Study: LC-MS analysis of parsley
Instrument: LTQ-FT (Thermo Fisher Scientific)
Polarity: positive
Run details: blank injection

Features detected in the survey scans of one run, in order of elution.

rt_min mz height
102.46 381.0319 6.6e3
102.46 588.4841 6.4e3
102.46 598.4685 6.4e3
102.46 356.4504 6.3e3
102.46 364.2331 6.2e3
102.46 362.2177 5.9e3
102.46 638.3757 5.9e3
102.46 378.2489 5.6e3
102.46 334.8469 5.3e3
102.46 474.2705 4.9e3
102.49 792.4430 8.1e3
102.49 526.2865 7.6e3
102.49 352.3155 7.3e3
102.49 520.0880 6.1e3
102.49 688.5010 5.7e3
102.49 670.5257 5.3e3
102.49 656.4737 4.9e3
102.53 406.2436 9.4e3
102.53 744.5268 6.6e3
102.53 424.9990 6.3e3
102.53 724.6456 6.2e3
102.53 602.4273 6.2e3
102.53 618.3487 5.5e3
102.53 580.3695 5.3e3
102.53 198.1853 5.2e3
102.53 613.3196 4.8e3
102.53 648.3957 4.7e3
102.56 561.6346 7.5e3
102.56 690.5854 7.2e3
102.56 957.1238 6.4e3
102.56 364.1968 5.9e3
102.56 517.2624 4.9e3
102.60 472.4001 9.6e3
102.60 409.2498 9.0e3
102.60 562.5128 7.2e3
102.60 381.0263 7.1e3
102.60 552.3022 6.1e3
102.60 552.3386 6.0e3
102.60 604.3701 5.9e3
102.60 424.9904 5.7e3
